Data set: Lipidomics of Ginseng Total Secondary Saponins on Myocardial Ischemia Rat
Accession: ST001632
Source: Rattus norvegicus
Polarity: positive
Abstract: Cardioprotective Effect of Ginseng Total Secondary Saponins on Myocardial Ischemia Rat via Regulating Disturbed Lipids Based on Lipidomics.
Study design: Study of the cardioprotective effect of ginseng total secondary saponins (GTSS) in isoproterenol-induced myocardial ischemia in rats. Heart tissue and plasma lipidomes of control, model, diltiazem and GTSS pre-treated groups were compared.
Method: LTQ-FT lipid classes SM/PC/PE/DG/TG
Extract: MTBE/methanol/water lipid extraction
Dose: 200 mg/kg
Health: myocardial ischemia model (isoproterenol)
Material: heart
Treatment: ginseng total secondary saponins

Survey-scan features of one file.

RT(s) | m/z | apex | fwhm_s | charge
569 | 442.389 | 5.3e4 | 6 | 1
569 | 712.245 | 1.6e4 | 25 | -
573 | 468.345 | 1.5e4 | 6 | -
573 | 686.572 | 2.0e4 | 4 | -
575 | 538.387 | 2.9e4 | 6 | 1
578 | 468.405 | 1.1e4 | 7 | -
580 | 496.340 | 1.8e4 | 12 | 1
584 | 679.511 | 2.3e4 | 71 | 1
584 | 602.235 | 1.2e4 | 6 | -
585 | 792.595 | 1.9e4 | 24 | 1
587 | 738.604 | 2.1e4 | 4 | -
587 | 461.264 | 1.7e4 | 7 | -
587 | 743.559 | 1.3e4 | 5 | -
591 | 591.296 | 2.1e4 | 7 | -
594 | 602.235 | 1.3e4 | 8 | 1
601 | 654.331 | 4.6e4 | 6 | 1
601 | 439.133 | 2.9e4 | 6 | 1
602 | 552.402 | 1.7e4 | 6 | 1
607 | 510.355 | 1.2e4 | 9 | 1
612 | 425.214 | 2.3e4 | 30 | -
616 | 470.420 | 1.3e4 | 11 | -
624 | 701.493 | 5.4e4 | 13 | 1
624 | 927.661 | 1.1e4 | 7 | 1
625 | 814.577 | 7.0e4 | 8 | 1
625 | 403.232 | 3.4e4 | 12 | -
630 | 733.453 | 1.4e4 | 6 | -
631 | 425.214 | 1.7e4 | 8 | -
634 | 449.303 | 1.6e4 | 4 | -
635 | 717.457 | 2.3e5 | 5 | 1
635 | 489.295 | 5.1e4 | 6 | 1
635 | 467.313 | 4.9e4 | 6 | 1
635 | 738.387 | 3.7e4 | 6 | 1
635 | 484.340 | 2.7e4 | 5 | -
635 | 722.413 | 1.2e4 | 4 | -
640 | 425.215 | 1.8e4 | 12 | -
642 | 679.511 | 3.3e4 | 13 | 1
643 | 925.520 | 9.7e4 | 9 | 1
643 | 403.233 | 4.5e4 | 14 | 1
643 | 947.501 | 2.0e4 | 13 | 1
643 | 792.595 | 1.7e4 | 11 | -
643 | 510.451 | 1.2e4 | 5 | -
644 | 942.546 | 1.5e5 | 9 | 1
644 | 482.284 | 1.6e4 | 4 | -
645 | 814.577 | 5.0e4 | 13 | 1
646 | 927.662 | 1.4e4 | 7 | -
652 | 442.389 | 5.8e4 | 8 | 1
652 | 447.344 | 3.5e4 | 11 | 1
658 | 524.467 | 1.7e4 | 5 | -
658 | 498.452 | 1.3e4 | 10 | -
662 | 803.542 | 3.3e5 | 9 | 1
662 | 798.587 | 1.2e5 | 8 | 1
662 | 429.240 | 5.1e4 | 8 | 1
662 | 819.517 | 2.6e4 | 8 | 1
664 | 413.266 | 2.0e5 | 10 | 1
664 | 675.676 | 1.3e5 | 5 | 1
664 | 454.293 | 8.1e4 | 10 | 1
666 | 880.509 | 1.3e4 | 5 | -
667 | 944.563 | 1.9e4 | 8 | 1
674 | 942.546 | 3.4e5 | 6 | 1
674 | 925.520 | 1.7e5 | 6 | 1
674 | 701.493 | 5.7e4 | 7 | 1
674 | 403.233 | 4.9e4 | 13 | -
674 | 463.378 | 4.8e4 | 6 | -
674 | 930.525 | 2.9e4 | 7 | 1
674 | 947.501 | 2.7e4 | 7 | 1
675 | 814.577 | 6.0e4 | 7 | 1
675 | 839.484 | 1.2e4 | 4 | -
676 | 835.520 | 3.2e4 | 6 | -
676 | 512.467 | 2.8e4 | 8 | -
676 | 809.622 | 1.1e4 | 4 | -
679 | 882.525 | 5.4e5 | 14 | 1
679 | 865.498 | 3.9e5 | 14 | -
679 | 887.480 | 8.8e4 | 14 | 1
679 | 867.504 | 5.5e4 | 14 | -
679 | 600.506 | 2.1e4 | 19 | -
680 | 884.546 | 4.4e4 | 6 | -
681 | 490.345 | 2.7e4 | 5 | -
681 | 865.463 | 1.6e4 | 15 | -
682 | 866.502 | 1.8e5 | 14 | -
682 | 599.503 | 5.0e4 | 15 | -
683 | 476.329 | 5.3e4 | 5 | -
683 | 519.360 | 3.2e4 | 6 | -
683 | 882.488 | 1.7e4 | 11 | -
686 | 792.595 | 4.1e4 | 30 | -
687 | 860.543 | 6.8e4 | 5 | 1
687 | 526.483 | 1.9e4 | 12 | -
688 | 679.511 | 6.0e4 | 24 | 1
689 | 836.543 | 7.4e4 | 6 | 1
689 | 868.509 | 2.7e4 | 11 | -
689 | 793.599 | 2.2e4 | 25 | -
689 | 809.621 | 1.9e4 | 20 | -
689 | 696.537 | 1.5e4 | 13 | -
693 | 801.552 | 1.3e5 | 5 | 1
693 | 419.316 | 1.4e4 | 12 | -
693 | 851.483 | 1.1e4 | 10 | -
694 | 944.563 | 1.9e4 | 6 | -
696 | 812.543 | 4.2e4 | 4 | 1
696 | 887.562 | 1.8e4 | 6 | -
697 | 788.543 | 2.7e4 | 5 | -
702 | 828.554 | 5.3e4 | 6 | 1
702 | 717.553 | 2.2e4 | 7 | -
702 | 888.575 | 2.2e4 | 4 | -
702 | 675.543 | 1.7e5 | 5 | 1
703 | 865.498 | 2.9e5 | 6 | 1
703 | 878.569 | 2.6e5 | 5 | 1
703 | 867.515 | 2.1e5 | 5 | 1
703 | 599.503 | 4.0e4 | 14 | -
704 | 887.480 | 3.5e5 | 4 | 1
704 | 889.497 | 2.8e5 | 4 | 1
704 | 884.542 | 1.2e5 | 8 | 1
704 | 843.514 | 1.0e5 | 3 | -
704 | 754.537 | 8.7e4 | 7 | -
705 | 778.537 | 3.9e5 | 5 | 1
705 | 814.577 | 1.0e5 | 5 | 1
706 | 701.558 | 2.9e6 | 5 | 1
706 | 723.540 | 2.1e5 | 5 | 1
706 | 678.506 | 5.2e4 | 4 | -
707 | 780.554 | 3.1e5 | 5 | 1
708 | 804.553 | 3.1e5 | 9 | 1
709 | 854.568 | 6.8e5 | 5 | 1
709 | 896.540 | 1.6e5 | 5 | 1
709 | 901.496 | 1.1e5 | 4 | -
709 | 788.543 | 9.1e4 | 5 | 1
710 | 880.517 | 5.2e4 | 4 | -
712 | 852.549 | 6.7e4 | 7 | 1
713 | 830.568 | 2.0e6 | 5 | 1
713 | 754.537 | 1.8e5 | 5 | 1
713 | 876.559 | 1.7e5 | 5 | 1
713 | 415.284 | 5.8e4 | 5 | -
713 | 680.515 | 1.9e4 | 7 | -
715 | 830.615 | 1.3e4 | 5 | -
716 | 730.538 | 2.9e5 | 5 | 1
716 | 689.558 | 1.1e5 | 5 | 1
716 | 852.561 | 5.3e4 | 5 | -
716 | 793.598 | 1.6e4 | 5 | -
716 | 885.547 | 1.5e4 | 5 | -
716 | 884.542 | 1.2e4 | 7 | -
717 | 902.575 | 1.2e5 | 5 | 1
717 | 792.552 | 5.5e4 | 6 | 1
718 | 780.553 | 5.4e5 | 7 | 1
718 | 857.588 | 3.0e4 | 5 | -
719 | 788.521 | 4.4e5 | 5 | 1
721 | 756.553 | 5.8e5 | 5 | 1
721 | 832.585 | 2.2e5 | 4 | 1
721 | 403.284 | 1.3e5 | 4 | -
721 | 878.574 | 8.2e4 | 5 | 1
722 | 806.568 | 4.6e6 | 4 | 1
722 | 828.551 | 1.0e5 | 5 | -
722 | 764.543 | 9.8e4 | 4 | -
724 | 782.568 | 2.9e6 | 5 | 1
724 | 804.549 | 6.4e4 | 4 | 1
725 | 768.553 | 1.7e5 | 4 | 1
728 | 744.553 | 9.4e4 | 5 | -
729 | 807.572 | 1.5e6 | 6 | -
729 | 403.284 | 8.5e4 | 5 | -
729 | 806.519 | 3.9e4 | 10 | -
730 | 703.574 | 2.5e6 | 7 | 1
730 | 904.590 | 2.9e5 | 6 | 1
730 | 806.602 | 3.1e4 | 5 | -
731 | 740.522 | 7.5e4 | 5 | -
731 | 880.590 | 6.7e4 | 4 | -
732 | 832.584 | 8.8e5 | 4 | 1
732 | 706.537 | 3.3e5 | 4 | 1
732 | 749.532 | 1.9e5 | 6 | 1
733 | 766.558 | 1.3e6 | 4 | 1
733 | 729.590 | 2.8e5 | 4 | -
733 | 577.519 | 1.9e5 | 5 | 1
734 | 732.553 | 2.9e5 | 5 | 1
734 | 764.521 | 2.5e5 | 6 | 1
737 | 782.568 | 6.6e6 | 5 | 1
738 | 790.536 | 1.3e5 | 4 | 1
740 | 758.568 | 4.6e6 | 5 | 1
740 | 808.584 | 8.9e5 | 9 | 1
744 | 784.584 | 4.1e6 | 5 | 1
744 | 740.522 | 4.6e5 | 5 | 1
744 | 720.553 | 1.4e5 | 4 | -
744 | 717.590 | 4.3e4 | 6 | -
746 | 766.537 | 4.5e5 | 5 | 1
746 | 716.522 | 4.3e5 | 4 | 1
746 | 746.569 | 1.5e5 | 4 | -
747 | 796.584 | 4.8e5 | 5 | 1
748 | 768.589 | 8.1e5 | 5 | 1
749 | 834.599 | 4.4e6 | 5 | 1
749 | 742.537 | 3.5e5 | 5 | 1
750 | 772.584 | 3.7e5 | 5 | 1
750 | 417.300 | 1.3e5 | 5 | -
751 | 794.605 | 3.3e5 | 5 | 1
751 | 744.589 | 1.8e5 | 4 | -
753 | 734.568 | 4.3e6 | 4 | 1
753 | 731.605 | 7.5e5 | 4 | 1
756 | 760.584 | 2.6e6 | 6 | 1
756 | 836.616 | 3.9e5 | 5 | 1
756 | 792.552 | 6.4e5 | 8 | 1
758 | 810.599 | 5.8e6 | 7 | 1
758 | 405.300 | 1.7e5 | 7 | -
762 | 786.599 | 9.0e6 | 7 | 1
764 | 786.685 | 4.0e4 | 5 | -
764 | 786.488 | 3.4e4 | 6 | -
765 | 786.658 | 5.4e4 | 9 | -
765 | 836.616 | 2.6e5 | 4 | -
766 | 634.540 | 5.0e5 | 4 | 1
766 | 812.616 | 4.5e5 | 7 | 1
766 | 720.544 | 1.8e5 | 9 | -
766 | 822.636 | 7.0e4 | 5 | -
766 | 748.585 | 6.8e4 | 6 | -
767 | 824.615 | 2.6e5 | 5 | 1
768 | 768.553 | 1.1e6 | 6 | 1
768 | 718.499 | 2.4e4 | 4 | -
769 | 720.589 | 2.7e5 | 6 | 1
769 | 774.600 | 1.8e5 | 7 | 1
770 | 718.537 | 1.9e6 | 11 | 1
772 | 744.553 | 8.3e5 | 5 | 1
772 | 746.605 | 8.0e5 | 5 | 1
772 | 838.631 | 7.1e5 | 5 | 1
772 | 800.615 | 3.4e5 | 5 | 1
772 | 796.620 | 1.7e5 | 4 | 1
772 | 794.568 | 1.5e5 | 4 | -
773 | 734.569 | 6.6e4 | 4 | -
773 | 782.568 | 9.0e4 | 14 | -
774 | 762.599 | 1.9e6 | 4 | 1
776 | 796.584 | 3.1e5 | 6 | 1
777 | 788.615 | 6.4e6 | 6 | 1
778 | 759.637 | 8.3e5 | 6 | 1
779 | 788.554 | 3.3e4 | 10 | -
780 | 811.668 | 6.7e5 | 6 | 1
780 | 814.631 | 4.3e5 | 8 | 1
781 | 785.652 | 6.6e5 | 6 | 1
782 | 636.556 | 2.6e5 | 4 | -
782 | 840.647 | 7.2e4 | 5 | -
782 | 824.651 | 1.5e5 | 6 | -
782 | 644.561 | 8.4e4 | 4 | -
783 | 746.568 | 9.5e5 | 5 | 1
783 | 776.616 | 9.7e4 | 5 | 1
783 | 772.585 | 6.1e4 | 5 | -
783 | 812.605 | 3.8e4 | 7 | -
783 | 783.572 | 3.3e4 | 10 | -
784 | 686.571 | 1.5e5 | 5 | 1
784 | 866.663 | 1.3e5 | 5 | -
784 | 758.569 | 6.1e4 | 5 | -
784 | 761.589 | 3.3e4 | 4 | -
785 | 802.631 | 2.2e5 | 5 | 1
786 | 638.570 | 7.4e4 | 6 | -
787 | 773.652 | 4.5e5 | 5 | 1
787 | 748.620 | 3.8e5 | 5 | 1
788 | 774.635 | 6.7e4 | 9 | -
789 | 680.479 | 1.4e6 | 6 | 1
789 | 663.453 | 7.2e5 | 6 | 1
789 | 708.511 | 5.3e4 | 4 | -
790 | 723.511 | 1.2e5 | 6 | 1
791 | 799.668 | 3.9e5 | 7 | 1
792 | 667.526 | 2.3e5 | 4 | 1
792 | 683.501 | 1.1e5 | 3 | -
792 | 610.184 | 8.3e4 | 4 | -
793 | 662.571 | 2.1e6 | 5 | 1
793 | 790.631 | 1.9e5 | 4 | 1
793 | 645.545 | 8.4e4 | 4 | -
794 | 816.647 | 2.2e5 | 6 | 1
794 | 577.519 | 8.8e4 | 8 | -
794 | 946.718 | 8.8e4 | 4 | -
795 | 617.511 | 1.7e5 | 4 | -
796 | 612.556 | 1.3e6 | 4 | 1
796 | 633.485 | 5.9e4 | 7 | -
797 | 813.683 | 2.3e6 | 9 | 1
797 | 638.571 | 4.7e5 | 5 | 1
797 | 648.628 | 6.7e4 | 5 | -
798 | 787.668 | 2.0e6 | 6 | 1
798 | 842.663 | 7.1e4 | 7 | 1
799 | 809.650 | 4.5e4 | 6 | -
799 | 814.629 | 2.0e4 | 6 | -
800 | 868.678 | 6.6e4 | 6 | 1
800 | 406.842 | 5.6e4 | 7 | -
800 | 787.602 | 5.4e4 | 11 | -
800 | 835.666 | 7.1e4 | 6 | -
801 | 594.582 | 1.3e5 | 5 | 1
801 | 664.586 | 3.4e4 | 6 | -
801 | 774.600 | 3.1e4 | 4 | -
802 | 646.613 | 2.8e5 | 5 | 1
802 | 620.597 | 2.1e5 | 5 | 1
802 | 648.592 | 1.1e5 | 5 | 1
802 | 628.602 | 6.6e4 | 5 | -
802 | 602.586 | 3.5e4 | 7 | -
802 | 758.569 | 3.2e4 | 12 | -
802 | 719.541 | 3.0e4 | 17 | -
804 | 690.602 | 8.9e4 | 5 | 1
804 | 792.554 | 2.2e4 | 12 | -
805 | 674.608 | 5.5e4 | 5 | -
805 | 815.703 | 4.3e4 | 5 | -
805 | 734.568 | 2.9e4 | 9 | -
808 | 400.842 | 3.4e4 | 4 | -
808 | 761.587 | 1.6e4 | 12 | -
809 | 801.683 | 1.2e6 | 5 | 1
809 | 827.699 | 1.2e5 | 6 | 1
809 | 823.665 | 9.0e4 | 6 | 1
810 | 766.559 | 1.6e4 | 7 | -
810 | 608.597 | 5.0e4 | 4 | -
811 | 598.577 | 4.1e4 | 4 | -
811 | 765.520 | 3.6e4 | 5 | -
812 | 744.592 | 5.7e5 | 5 | 1
812 | 727.565 | 1.0e5 | 5 | 1
812 | 620.561 | 9.1e4 | 6 | 1
812 | 749.547 | 6.1e4 | 5 | 1
813 | 634.613 | 1.6e5 | 5 | 1
813 | 974.750 | 1.3e5 | 5 | 1
813 | 844.678 | 5.9e4 | 5 | -
813 | 894.694 | 5.0e4 | 5 | 1
813 | 818.663 | 4.5e4 | 5 | -
813 | 616.602 | 4.3e4 | 5 | -
813 | 640.587 | 3.3e4 | 5 | -
813 | 793.599 | 2.7e4 | 6 | -
813 | 656.595 | 2.4e4 | 5 | -
813 | 645.542 | 1.8e4 | 5 | -
817 | 684.202 | 8.5e4 | 5 | 1
818 | 870.694 | 7.1e4 | 7 | 1
819 | 837.681 | 1.8e5 | 6 | 1
819 | 407.849 | 7.0e4 | 5 | 2
819 | 841.714 | 6.2e4 | 6 | -
819 | 853.654 | 3.1e4 | 4 | -
820 | 815.699 | 2.5e6 | 5 | 1
821 | 648.628 | 4.1e5 | 8 | 1
821 | 622.613 | 1.7e5 | 5 | 1
821 | 644.595 | 3.0e4 | 7 | -
822 | 630.618 | 1.2e5 | 7 | 1
822 | 670.610 | 8.1e4 | 7 | -
822 | 844.680 | 6.7e4 | 6 | 1
822 | 604.602 | 4.5e4 | 6 | -
828 | 680.514 | 2.5e4 | 14 | -
829 | 829.715 | 1.7e5 | 7 | 1
830 | 622.576 | 1.7e5 | 6 | 1
830 | 643.506 | 4.2e4 | 6 | -
830 | 627.532 | 3.7e4 | 6 | -
830 | 719.541 | 2.0e4 | 12 | -
830 | 817.718 | 1.1e4 | 6 | -
831 | 848.631 | 2.4e4 | 5 | -
831 | 636.628 | 1.6e5 | 6 | 1
831 | 658.610 | 3.7e4 | 6 | -
831 | 662.644 | 3.4e4 | 7 | 1
832 | 618.618 | 3.8e4 | 6 | 1
834 | 846.692 | 2.2e4 | 10 | -
834 | 872.709 | 2.1e4 | 7 | -
834 | 766.558 | 1.2e4 | 8 | -
836 | 792.552 | 1.5e4 | 15 | -
841 | 813.685 | 1.9e4 | 4 | -
842 | 406.327 | 1.7e5 | 3 | 2
842 | 814.577 | 7.9e4 | 12 | 1
842 | 701.493 | 5.6e4 | 9 | -
842 | 813.595 | 4.0e4 | 6 | -
842 | 812.497 | 2.2e4 | 6 | -
842 | 650.644 | 2.2e5 | 7 | 1
842 | 833.584 | 1.2e5 | 12 | 1
842 | 406.334 | 3.4e4 | 8 | -
842 | 809.622 | 2.1e4 | 7 | -
843 | 812.653 | 7.5e6 | 7 | 1
843 | 795.628 | 6.4e5 | 7 | 1
843 | 406.327 | 2.2e5 | 4 | 2
843 | 863.665 | 1.1e5 | 7 | 1
843 | 840.685 | 9.5e4 | 10 | 1
843 | 813.703 | 3.6e4 | 5 | -
844 | 817.610 | 2.5e5 | 8 | 1
845 | 812.478 | 3.1e4 | 6 | -
847 | 758.220 | 5.8e4 | 5 | -
850 | 838.713 | 2.1e4 | 5 | -
851 | 702.496 | 1.6e4 | 12 | -
852 | 768.553 | 1.9e4 | 15 | -
854 | 664.659 | 5.5e4 | 6 | 1
854 | 718.537 | 2.6e4 | 35 | 1
854 | 403.232 | 1.7e4 | 9 | -
854 | 696.537 | 1.4e4 | 5 | -
854 | 758.568 | 1.2e4 | 14 | -
859 | 968.770 | 2.1e4 | 10 | 1
861 | 533.527 | 1.9e4 | 7 | -
861 | 787.603 | 1.1e4 | 9 | -
864 | 766.558 | 1.5e4 | 15 | -
866 | 918.754 | 2.6e4 | 12 | 1
866 | 764.675 | 1.7e4 | 7 | 1
866 | 816.706 | 1.7e4 | 7 | -
866 | 790.691 | 1.5e4 | 7 | -
866 | 630.618 | 1.4e4 | 9 | -
866 | 892.739 | 1.1e4 | 7 | -
867 | 944.770 | 5.3e4 | 9 | 1
867 | 842.722 | 1.7e4 | 7 | 1
869 | 894.754 | 7.8e4 | 7 | 1
869 | 964.900 | 2.6e4 | 7 | 1
869 | 899.709 | 1.8e4 | 7 | -
869 | 915.683 | 1.6e4 | 6 | -
870 | 868.738 | 3.0e4 | 7 | -
870 | 811.603 | 1.2e4 | 29 | -
874 | 996.802 | 1.4e4 | 6 | -
877 | 758.568 | 1.1e4 | 7 | -
878 | 680.514 | 2.7e4 | 43 | -
878 | 971.789 | 1.9e4 | 11 | -
879 | 883.727 | 4.7e4 | 8 | -
879 | 927.661 | 1.6e4 | 8 | -
880 | 885.672 | 9.0e4 | 6 | 1
880 | 901.646 | 6.1e4 | 7 | 1
880 | 881.683 | 2.6e4 | 5 | -
880 | 931.728 | 2.5e4 | 6 | -
881 | 880.717 | 1.1e6 | 8 | 1
881 | 863.691 | 6.3e4 | 9 | 1
881 | 908.748 | 5.3e4 | 7 | 1
881 | 970.785 | 3.1e4 | 19 | -
